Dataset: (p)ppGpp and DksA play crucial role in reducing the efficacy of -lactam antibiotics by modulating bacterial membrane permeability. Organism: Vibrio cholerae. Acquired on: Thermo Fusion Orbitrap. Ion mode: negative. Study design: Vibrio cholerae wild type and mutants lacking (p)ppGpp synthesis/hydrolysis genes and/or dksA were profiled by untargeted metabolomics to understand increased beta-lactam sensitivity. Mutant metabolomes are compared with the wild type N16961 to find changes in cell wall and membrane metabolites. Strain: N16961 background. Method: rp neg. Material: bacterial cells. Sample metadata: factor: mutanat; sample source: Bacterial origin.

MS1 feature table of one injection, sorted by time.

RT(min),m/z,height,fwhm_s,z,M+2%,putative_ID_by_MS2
0.70,286.9707,1.6e5,5,-,-,
0.70,272.0074,1.3e5,7,-,-,
0.70,135.8947,1.1e5,5,-,-,
0.70,228.9651,1.0e5,7,-,-,
0.70,164.8361,9.9e4,12,-,-,
0.70,303.0020,9.5e4,7,-,-,
0.70,136.9175,5.3e4,7,-,-,
0.70,318.9783,5.2e4,9,-,-,
0.70,374.9398,4.9e4,9,-,-,
0.70,288.9678,4.6e4,5,-,-,
0.70,132.9001,4.6e4,5,-,-,
0.70,371.0030,4.5e4,7,-,-,
0.70,226.9495,4.4e4,5,-,-,
0.70,132.0301,4.4e4,5,-,-,
0.73,146.0458,1.6e7,7,1,-,C5H8NO4-
0.73,197.8081,5.6e6,11,-,-,
0.73,195.8112,4.4e6,11,-,-,
0.73,199.8050,2.8e6,11,1,23,
0.73,245.0433,1.2e6,7,-,-,C6H14O8P-
0.73,96.9695,1.2e6,9,-,-,H2O4P-
0.73,128.0352,1.1e6,7,-,-,
0.73,229.0120,1.0e6,7,-,-,C5H10O8P-
0.73,259.0226,8.5e5,7,1,-,
0.73,171.0064,6.2e5,7,-,-,C3H8O6P-
0.73,215.0328,5.1e5,7,-,-,
0.73,237.0617,4.8e5,7,1,-,
0.73,313.0445,4.5e5,7,-,-,
0.73,132.9462,4.3e5,7,-,-,
0.73,300.0492,4.0e5,7,1,-,C8H15NO9P-
0.73,193.8157,2.6e5,12,-,-,
0.73,168.9907,1.8e5,9,-,-,C3H6O6P-
0.73,194.9467,1.6e5,5,-,-,
0.73,134.9432,1.6e5,7,-,-,
0.73,172.8425,1.4e5,7,-,-,
0.73,78.9589,1.3e5,11,-,-,
0.73,174.8395,1.3e5,7,-,-,
0.73,198.8084,1.3e5,11,-,-,
0.73,270.9109,9.8e4,5,-,-,
0.73,196.8114,9.4e4,11,-,-,
0.73,176.9360,8.9e4,5,-,-,
0.73,318.0597,7.8e4,5,-,-,
0.73,203.0822,6.7e4,16,-,-,
0.73,272.9080,6.2e4,5,-,-,
0.73,216.9286,6.1e4,11,-,-,
0.73,203.7991,4.7e4,11,-,-,
0.73,358.0547,3.9e4,7,-,-,
0.73,221.8345,3.9e4,7,-,-,
0.76,213.0170,4.0e5,5,-,-,C5H10O7P-
0.76,565.0481,6.4e4,14,1,-,
0.76,162.8422,4.5e4,11,-,-,
0.76,179.0561,4.0e4,7,-,-,
0.76,164.8394,3.8e4,9,-,-,
0.79,606.0747,5.6e5,11,1,4,
0.79,233.0781,4.9e5,7,-,-,
0.79,256.0596,3.4e5,7,1,28,
0.79,177.0405,3.2e5,5,-,-,2-keto-3-deoxy-d-gluconic acid; C6H10O6 [M-H]-
0.79,173.0568,2.0e5,5,-,-,
0.79,185.0222,1.8e5,7,-,-,C4H10O6P-
0.79,435.0446,1.3e5,7,-,-,
0.79,437.0415,9.5e4,7,-,-,
0.79,255.0601,3.8e4,7,-,-,
0.82,377.0859,2.8e6,7,1,32,
0.82,387.1146,1.9e6,5,1,3,
0.82,322.0448,8.2e5,7,1,-,
0.82,558.0646,5.6e5,9,1,4,C15H22N5O14P2-
0.82,341.1092,4.6e5,7,1,-,
0.82,205.8397,3.2e5,19,1,99,
0.82,439.0860,2.0e5,7,1,-,
0.82,209.8338,1.1e5,19,-,-,
0.82,105.0192,9.6e4,7,-,-,
0.82,215.8686,9.2e4,12,-,-,
0.82,445.0734,8.3e4,5,-,-,
0.82,549.1677,7.3e4,7,-,-,
0.82,618.0861,7.2e4,7,1,-,
0.82,482.1024,6.6e4,7,-,-,
0.82,266.0884,5.3e4,7,-,-,
0.82,375.1161,5.2e4,5,-,-,
0.82,426.0225,4.9e4,11,-,-,
0.82,161.8498,4.8e4,18,-,-,
0.82,163.8469,4.7e4,19,-,-,
0.82,125.8731,4.2e4,18,-,-,
0.82,334.1258,4.0e4,7,-,-,
0.82,520.0742,3.9e4,7,-,-,
0.85,323.0288,1.1e6,7,-,-,
0.85,460.2052,1.7e5,7,-,-,C18H30N5O9-
0.85,225.8974,1.2e5,64,-,-,
0.85,404.1048,8.7e4,7,-,-,
0.85,247.0938,6.9e4,7,-,-,
0.85,455.1022,5.0e4,7,-,-,
0.85,711.2207,4.6e4,7,1,-,
0.85,227.8944,3.7e4,67,-,-,
0.88,87.0086,2.6e5,14,1,-,
0.88,155.0097,2.2e5,7,-,-,
0.88,275.0887,4.4e4,23,-,-,
0.88,456.0664,4.2e4,5,-,-,
0.91,133.0141,6.9e6,12,1,1,C4H5O5-
0.91,115.0035,6.1e5,12,1,-,
0.91,257.8792,3.6e5,11,1,68,
0.91,289.0179,3.5e5,11,1,2,
0.91,190.9729,2.4e5,9,-,-,
